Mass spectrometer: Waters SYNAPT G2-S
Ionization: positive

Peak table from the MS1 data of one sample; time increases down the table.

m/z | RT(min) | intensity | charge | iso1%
236.851 | 1.92 | 2.5e3 | - | -
212.065 | 1.92 | 1.8e3 | - | -
313.839 | 1.92 | 8.2e2 | - | -
197.996 | 1.92 | 6.6e2 | - | -
324.885 | 1.92 | 6.5e2 | - | -
158.951 | 1.92 | 5.4e2 | - | -
250.920 | 1.92 | 5.1e2 | - | -
279.884 | 1.92 | 5.0e2 | - | -
151.148 | 1.92 | 4.9e2 | - | -
363.837 | 1.92 | 4.8e2 | - | -
277.900 | 1.92 | 4.7e2 | - | -
213.111 | 1.92 | 4.7e2 | - | -
157.990 | 1.92 | 4.7e2 | - | -
260.908 | 1.92 | 3.7e2 | - | -
200.010 | 1.93 | 1.7e3 | - | -
275.871 | 1.93 | 8.1e2 | - | -
177.953 | 1.93 | 6.7e2 | - | -
262.883 | 1.93 | 5.5e2 | - | -
308.178 | 1.93 | 4.6e2 | - | -
193.916 | 1.93 | 3.7e2 | - | -
114.966 | 1.93 | 3.1e2 | - | -
184.982 | 1.95 | 9.4e2 | - | -
226.891 | 1.95 | 7.5e2 | - | -
194.939 | 1.95 | 7.2e2 | - | -
279.892 | 1.95 | 6.6e2 | - | -
232.961 | 1.95 | 6.1e2 | - | -
265.884 | 1.95 | 5.8e2 | - | -
112.973 | 1.95 | 5.6e2 | - | -
133.062 | 1.95 | 5.1e2 | - | -
239.091 | 1.95 | 3.9e2 | - | -
254.914 | 1.95 | 3.4e2 | - | -
315.835 | 1.95 | 3.3e2 | - | -
273.881 | 1.95 | 3.2e2 | - | -
496.434 | 1.97 | 1.6e3 | - | -
192.949 | 1.97 | 8.4e2 | - | -
124.952 | 1.97 | 6.9e2 | - | -
187.931 | 1.97 | 6.9e2 | - | -
139.978 | 1.97 | 6.0e2 | - | -
122.970 | 1.97 | 5.5e2 | - | -
234.856 | 1.97 | 4.0e2 | - | -
158.924 | 1.97 | 4.0e2 | - | -
267.129 | 1.97 | 3.2e2 | - | -
193.939 | 1.99 | 1.1e4 | - | -
293.877 | 1.99 | 1.4e3 | - | -
377.318 | 1.99 | 1.1e3 | - | -
331.854 | 1.99 | 7.3e2 | - | -
333.212 | 1.99 | 6.6e2 | - | -
202.906 | 1.99 | 5.4e2 | - | -
291.894 | 1.99 | 4.5e2 | - | -
104.951 | 1.99 | 4.4e2 | - | -
263.925 | 1.99 | 4.4e2 | - | -
109.962 | 1.99 | 4.3e2 | - | -
268.129 | 2.00 | 2.8e3 | - | -
308.890 | 2.00 | 1.2e3 | - | -
312.205 | 2.00 | 6.3e2 | - | -
197.910 | 2.00 | 6.3e2 | - | -
167.146 | 2.00 | 5.2e2 | - | -
297.274 | 2.00 | 5.0e2 | - | -
254.892 | 2.00 | 4.7e2 | - | -
131.082 | 2.00 | 4.4e2 | - | -
219.913 | 2.00 | 4.3e2 | - | -
111.111 | 2.00 | 3.7e2 | - | -
199.959 | 2.02 | 8.4e2 | - | -
154.967 | 2.02 | 6.9e2 | - | -
184.931 | 2.02 | 5.3e2 | - | -
321.276 | 2.02 | 5.3e2 | - | -
352.213 | 2.02 | 4.9e2 | - | -
259.116 | 2.02 | 4.9e2 | - | -
245.913 | 2.02 | 4.8e2 | - | -
234.950 | 2.02 | 4.6e2 | - | -
251.931 | 2.02 | 3.4e2 | - | -
121.967 | 2.04 | 9.2e2 | - | -
194.942 | 2.04 | 8.8e2 | - | -
273.913 | 2.04 | 6.3e2 | - | -
242.905 | 2.04 | 5.7e2 | - | -
183.971 | 2.04 | 5.0e2 | - | -
324.891 | 2.04 | 4.5e2 | - | -
112.961 | 2.04 | 4.4e2 | - | -
206.927 | 2.04 | 3.3e2 | - | -
256.928 | 2.05 | 1.6e3 | - | -
318.921 | 2.05 | 1.1e3 | - | -
190.927 | 2.05 | 1.0e3 | - | -
185.900 | 2.05 | 1.0e3 | - | -
205.943 | 2.05 | 7.5e2 | - | -
193.962 | 2.05 | 6.2e2 | - | -
360.873 | 2.05 | 5.1e2 | - | -
367.171 | 2.05 | 5.0e2 | - | -
306.893 | 2.05 | 4.8e2 | - | -
372.945 | 2.05 | 3.7e2 | - | -
240.951 | 2.05 | 3.6e2 | - | -
395.908 | 2.05 | 3.5e2 | - | -
138.968 | 2.07 | 3.7e3 | - | -
270.955 | 2.07 | 2.0e3 | - | -
111.962 | 2.07 | 1.9e3 | - | -
213.969 | 2.07 | 1.7e3 | - | -
442.940 | 2.07 | 1.0e3 | - | -
238.999 | 2.07 | 8.8e2 | - | -
128.960 | 2.07 | 7.7e2 | - | -
302.111 | 2.07 | 6.7e2 | - | -
117.954 | 2.07 | 6.6e2 | - | -
240.995 | 2.07 | 6.2e2 | - | -
303.035 | 2.07 | 5.9e2 | - | -
144.958 | 2.07 | 5.8e2 | - | -
379.920 | 2.07 | 5.7e2 | - | -
208.941 | 2.07 | 5.5e2 | - | -
192.927 | 2.07 | 5.3e2 | - | -
185.968 | 2.07 | 5.1e2 | - | -
195.183 | 2.07 | 4.0e2 | - | -
137.043 | 2.07 | 4.0e2 | - | -
390.930 | 2.07 | 3.5e2 | - | -
288.905 | 2.07 | 3.4e2 | - | -
156.982 | 2.09 | 1.1e4 | 1 | 5
272.995 | 2.09 | 6.4e3 | 1 | 15
172.958 | 2.09 | 5.2e3 | - | -
291.010 | 2.09 | 5.2e3 | - | -
275.034 | 2.09 | 5.1e3 | 1 | 9
200.958 | 2.09 | 3.5e3 | 1 | 14
252.941 | 2.09 | 3.0e3 | - | -
110.969 | 2.09 | 2.8e3 | - | -
344.943 | 2.09 | 2.6e3 | - | -
213.992 | 2.09 | 2.5e3 | - | -
290.002 | 2.09 | 2.4e3 | - | -
169.993 | 2.09 | 2.3e3 | - | -
254.979 | 2.09 | 2.0e3 | - | -
167.978 | 2.09 | 1.9e3 | - | -
328.966 | 2.09 | 1.4e3 | - | -
257.020 | 2.09 | 1.3e3 | - | -
408.059 | 2.09 | 1.3e3 | - | -
220.441 | 2.09 | 1.3e3 | - | -
190.971 | 2.09 | 1.3e3 | - | -
123.980 | 2.09 | 1.2e3 | - | -
171.949 | 2.09 | 1.1e3 | - | -
147.116 | 2.09 | 1.1e3 | - | -
246.979 | 2.09 | 1.0e3 | - | -
145.965 | 2.09 | 9.7e2 | - | -
101.015 | 2.09 | 9.4e2 | - | -
218.972 | 2.09 | 8.8e2 | - | -
249.942 | 2.09 | 8.6e2 | - | -
269.945 | 2.09 | 8.5e2 | - | -
199.949 | 2.09 | 7.3e2 | - | -
381.132 | 2.09 | 6.8e2 | - | -
171.994 | 2.09 | 5.8e2 | - | -
228.996 | 2.09 | 5.4e2 | - | -
126.944 | 2.09 | 5.3e2 | - | -
255.006 | 2.09 | 5.3e2 | - | -
224.939 | 2.09 | 4.4e2 | - | -
285.938 | 2.09 | 3.8e2 | - | -
277.944 | 2.09 | 3.3e2 | - | -
189.964 | 2.11 | 2.7e3 | - | -
267.958 | 2.11 | 1.7e3 | - | -
324.880 | 2.11 | 1.1e3 | - | -
228.926 | 2.11 | 8.9e2 | - | -
295.959 | 2.11 | 6.9e2 | - | -
189.943 | 2.11 | 5.6e2 | - | -
302.944 | 2.11 | 5.5e2 | - | -
212.950 | 2.11 | 4.3e2 | - | -
230.998 | 2.11 | 4.1e2 | - | -
131.079 | 2.11 | 3.1e2 | - | -
272.904 | 2.12 | 1.1e3 | - | -
312.990 | 2.12 | 7.4e2 | - | -
313.941 | 2.12 | 5.9e2 | - | -
179.112 | 2.12 | 5.0e2 | - | -
246.980 | 2.14 | 6.5e2 | - | -
211.976 | 2.14 | 6.4e2 | - | -
258.874 | 2.14 | 5.0e2 | - | -
257.170 | 2.16 | 1.8e3 | - | -
195.938 | 2.16 | 9.7e2 | - | -
191.187 | 2.16 | 7.8e2 | - | -
189.953 | 2.16 | 6.2e2 | - | -
379.333 | 2.16 | 5.6e2 | - | -
197.915 | 2.16 | 5.3e2 | - | -
159.971 | 2.16 | 5.1e2 | - | -
182.197 | 2.16 | 4.5e2 | - | -
176.938 | 2.16 | 4.2e2 | - | -
122.966 | 2.16 | 3.9e2 | - | -
193.927 | 2.19 | 1.2e3 | - | -
319.262 | 2.19 | 1.1e3 | - | -
321.278 | 2.19 | 1.1e3 | - | -
199.959 | 2.19 | 8.1e2 | - | -
274.906 | 2.19 | 5.9e2 | - | -
277.243 | 2.19 | 5.8e2 | - | -
229.877 | 2.19 | 4.8e2 | - | -
239.908 | 2.19 | 3.8e2 | - | -
318.904 | 2.19 | 3.6e2 | - | -
138.053 | 2.20 | 1.0e3 | - | -
353.242 | 2.20 | 9.4e2 | - | -
263.891 | 2.20 | 8.1e2 | - | -
250.901 | 2.20 | 7.8e2 | - | -
133.098 | 2.20 | 7.8e2 | - | -
166.053 | 2.20 | 7.4e2 | - | -
302.890 | 2.20 | 5.6e2 | - | -
310.886 | 2.20 | 4.7e2 | - | -
270.084 | 2.22 | 2.5e3 | - | -
302.029 | 2.22 | 1.7e3 | - | -
369.246 | 2.22 | 1.0e3 | - | -
286.052 | 2.22 | 8.3e2 | - | -
355.849 | 2.22 | 6.2e2 | - | -
258.028 | 2.22 | 5.9e2 | - | -
232.961 | 2.22 | 5.9e2 | - | -
324.201 | 2.22 | 5.3e2 | - | -
170.918 | 2.22 | 5.2e2 | - | -
214.902 | 2.22 | 5.1e2 | - | -
194.918 | 2.22 | 4.9e2 | - | -
220.876 | 2.22 | 4.8e2 | - | -
219.070 | 2.22 | 4.6e2 | - | -
202.082 | 2.22 | 3.9e2 | - | -
245.914 | 2.22 | 3.7e2 | - | -
255.876 | 2.22 | 2.9e2 | - | -
175.925 | 2.24 | 3.1e3 | - | -
230.082 | 2.24 | 1.1e3 | - | -
184.067 | 2.24 | 9.5e2 | - | -
284.014 | 2.24 | 8.7e2 | - | -
201.875 | 2.24 | 7.5e2 | - | -
294.879 | 2.24 | 6.9e2 | - | -
256.913 | 2.24 | 6.4e2 | - | -
271.933 | 2.24 | 6.3e2 | - | -
248.097 | 2.24 | 6.2e2 | - | -
248.884 | 2.24 | 4.9e2 | - | -
281.129 | 2.24 | 4.5e2 | - | -
228.910 | 2.24 | 4.4e2 | - | -
168.922 | 2.24 | 4.1e2 | - | -
157.046 | 2.24 | 3.8e2 | - | -
339.875 | 2.24 | 3.7e2 | - | -
243.229 | 2.24 | 3.4e2 | - | -
172.866 | 2.25 | 6.7e2 | - | -
176.922 | 2.25 | 5.9e2 | - | -
208.923 | 2.25 | 4.1e2 | - | -
287.919 | 2.25 | 4.0e2 | - | -
414.902 | 2.25 | 3.9e2 | - | -
111.978 | 2.25 | 3.6e2 | - | -
182.993 | 2.25 | 3.5e2 | - | -
261.881 | 2.25 | 2.5e2 | - | -
218.881 | 2.27 | 1.9e3 | - | -
259.877 | 2.27 | 9.6e2 | - | -
212.069 | 2.27 | 7.6e2 | - | -
334.913 | 2.27 | 7.4e2 | - | -
177.963 | 2.27 | 7.4e2 | - | -
209.953 | 2.27 | 6.6e2 | - | -
256.876 | 2.27 | 6.4e2 | - | -
102.047 | 2.27 | 6.0e2 | - | -
161.982 | 2.27 | 4.6e2 | - | -
186.927 | 2.27 | 4.4e2 | - | -
139.110 | 2.27 | 4.3e2 | - | -
345.862 | 2.27 | 4.3e2 | - | -
302.885 | 2.27 | 3.7e2 | - | -
105.063 | 2.27 | 3.6e2 | - | -
277.953 | 2.27 | 2.8e2 | - | -
257.900 | 2.29 | 6.3e2 | - | -
247.884 | 2.29 | 5.9e2 | - | -
267.977 | 2.29 | 5.4e2 | - | -
259.918 | 2.29 | 4.8e2 | - | -
254.915 | 2.29 | 4.4e2 | - | -
273.908 | 2.29 | 3.9e2 | - | -
286.249 | 2.29 | 3.7e2 | - | -
259.894 | 2.29 | 3.6e2 | - | -
234.951 | 2.29 | 3.5e2 | - | -
352.214 | 2.29 | 3.4e2 | - | -
331.856 | 2.29 | 3.1e2 | - | -
298.865 | 2.31 | 8.2e2 | - | -
291.896 | 2.31 | 8.0e2 | - | -
285.905 | 2.31 | 5.6e2 | - | -
104.951 | 2.31 | 4.8e2 | - | -
331.874 | 2.31 | 4.7e2 | - | -
193.915 | 2.31 | 4.3e2 | - | -
333.215 | 2.31 | 4.1e2 | - | -
272.910 | 2.31 | 3.9e2 | - | -
313.838 | 2.31 | 3.2e2 | - | -
174.133 | 2.32 | 5.5e2 | - | -
177.907 | 2.32 | 4.3e2 | - | -
141.069 | 2.32 | 4.2e2 | - | -
282.879 | 2.32 | 3.3e2 | - | -
244.886 | 2.34 | 7.7e2 | - | -
310.195 | 2.34 | 7.4e2 | - | -
347.862 | 2.34 | 6.3e2 | - | -
379.335 | 2.34 | 5.3e2 | - | -
250.140 | 2.34 | 5.2e2 | - | -
114.942 | 2.34 | 4.5e2 | - | -
162.939 | 2.34 | 3.5e2 | - | -
179.923 | 2.34 | 3.3e2 | - | -
207.997 | 2.36 | 7.2e2 | - | -
185.931 | 2.36 | 6.1e2 | - | -
211.906 | 2.36 | 5.1e2 | - | -
210.915 | 2.36 | 4.7e2 | - | -
158.098 | 2.36 | 4.5e2 | - | -
172.939 | 2.36 | 3.7e2 | - | -
287.881 | 2.36 | 3.4e2 | - | -
153.912 | 2.36 | 2.7e2 | - | -
311.202 | 2.37 | 3.2e3 | - | -
152.904 | 2.37 | 1.6e3 | - | -
336.907 | 2.37 | 7.0e2 | - | -
193.167 | 2.37 | 6.1e2 | - | -
308.178 | 2.37 | 4.4e2 | - | -
238.083 | 2.37 | 3.1e2 | - | -
194.938 | 2.39 | 5.4e2 | - | -
174.905 | 2.39 | 4.7e2 | - | -
395.854 | 2.39 | 4.3e2 | - | -
393.276 | 2.39 | 3.9e2 | - | -
408.848 | 2.39 | 3.4e2 | - | -
333.869 | 2.39 | 2.9e2 | - | -
192.949 | 2.41 | 1.2e3 | - | -
239.255 | 2.41 | 7.9e2 | - | -
334.873 | 2.41 | 6.8e2 | - | -
167.146 | 2.41 | 5.9e2 | - | -
240.902 | 2.41 | 5.1e2 | - | -
273.882 | 2.41 | 5.0e2 | - | -
332.875 | 2.41 | 3.7e2 | - | -
168.929 | 2.41 | 3.5e2 | - | -
140.959 | 2.43 | 1.1e3 | - | -
142.961 | 2.43 | 9.1e2 | - | -
319.151 | 2.43 | 9.0e2 | - | -
254.891 | 2.43 | 5.5e2 | - | -
339.226 | 2.43 | 5.1e2 | - | -
336.869 | 2.43 | 5.1e2 | 3 | 76
312.877 | 2.43 | 3.2e2 | - | -
337.318 | 2.43 | 3.1e2 | - | -
367.878 | 2.43 | 3.0e2 | - | -
341.138 | 2.45 | 6.3e2 | - | -
318.902 | 2.45 | 5.5e2 | - | -
176.920 | 2.45 | 5.1e2 | - | -
227.052 | 2.45 | 3.3e2 | - | -
209.958 | 2.45 | 2.9e2 | - | -
482.033 | 2.45 | 2.8e2 | - | -
269.942 | 2.47 | 7.6e2 | - | -
333.859 | 2.47 | 5.4e2 | - | -
111.110 | 2.47 | 5.2e2 | - | -
220.950 | 2.47 | 4.4e2 | - | -
325.898 | 2.47 | 3.8e2 | - | -
105.063 | 2.47 | 3.3e2 | - | -
236.865 | 2.49 | 1.0e3 | - | -
333.211 | 2.49 | 8.2e2 | - | -
291.894 | 2.49 | 6.8e2 | - | -
114.953 | 2.49 | 5.7e2 | - | -
210.945 | 2.49 | 5.6e2 | - | -
188.943 | 2.49 | 5.3e2 | - | -
339.875 | 2.49 | 5.1e2 | - | -
224.143 | 2.49 | 4.6e2 | - | -
318.254 | 2.49 | 4.3e2 | - | -
252.850 | 2.49 | 4.1e2 | - | -
203.191 | 2.49 | 3.9e2 | - | -
274.907 | 2.51 | 7.9e2 | - | -
293.887 | 2.51 | 5.2e2 | - | -
247.883 | 2.51 | 5.1e2 | - | -
370.864 | 2.51 | 5.0e2 | - | -
216.955 | 2.51 | 4.3e2 | - | -
262.883 | 2.52 | 9.5e2 | - | -
329.885 | 2.52 | 5.0e2 | - | -
281.079 | 2.52 | 4.8e2 | - | -
159.119 | 2.52 | 4.6e2 | - | -
245.912 | 2.52 | 4.5e2 | - | -
274.904 | 2.52 | 4.1e2 | - | -
165.131 | 2.52 | 4.0e2 | - | -
207.186 | 2.52 | 3.9e2 | - | -
110.954 | 2.52 | 3.6e2 | - | -
301.135 | 2.54 | 4.5e2 | - | -
125.982 | 2.54 | 4.1e2 | - | -
342.863 | 2.54 | 2.9e2 | - | -
182.993 | 2.54 | 2.8e2 | - | -
173.874 | 2.56 | 9.7e2 | - | -
195.940 | 2.56 | 6.4e2 | - | -
328.209 | 2.56 | 5.9e2 | - | -
202.883 | 2.56 | 5.9e2 | - | -
253.109 | 2.56 | 4.9e2 | - | -
239.091 | 2.56 | 4.4e2 | - | -
139.978 | 2.56 | 3.9e2 | - | -
187.954 | 2.56 | 3.3e2 | - | -
482.038 | 2.56 | 2.4e2 | - | -
305.281 | 2.57 | 9.8e2 | - | -
247.914 | 2.57 | 7.9e2 | - | -
109.963 | 2.57 | 7.9e2 | - | -
140.962 | 2.57 | 5.3e2 | - | -
189.944 | 2.57 | 4.6e2 | - | -
281.129 | 2.57 | 4.4e2 | - | -
158.042 | 2.57 | 4.0e2 | - | -
176.937 | 2.57 | 3.9e2 | - | -
317.086 | 2.57 | 3.7e2 | - | -
140.973 | 2.57 | 3.6e2 | - | -
133.909 | 2.57 | 2.9e2 | - | -
271.934 | 2.59 | 5.9e2 | - | -
197.912 | 2.59 | 5.0e2 | - | -
259.890 | 2.59 | 4.2e2 | - | -
226.914 | 2.59 | 4.0e2 | - | -
318.894 | 2.59 | 3.3e2 | - | -
254.913 | 2.59 | 3.3e2 | - | -
312.205 | 2.61 | 7.9e2 | - | -
221.241 | 2.61 | 7.5e2 | - | -
336.908 | 2.61 | 6.2e2 | - | -
265.926 | 2.61 | 4.8e2 | - | -
253.876 | 2.61 | 4.1e2 | - | -
331.873 | 2.61 | 3.5e2 | - | -
373.082 | 2.61 | 2.7e2 | - | -
209.202 | 2.61 | 2.4e2 | - | -
270.914 | 2.63 | 8.0e2 | - | -
277.899 | 2.63 | 6.2e2 | - | -
352.213 | 2.63 | 5.7e2 | - | -
117.954 | 2.63 | 5.2e2 | - | -
153.128 | 2.63 | 4.9e2 | - | -
241.971 | 2.63 | 4.2e2 | - | -
275.904 | 2.63 | 4.0e2 | - | -
294.878 | 2.63 | 3.3e2 | - | -
333.192 | 2.64 | 8.4e2 | - | -
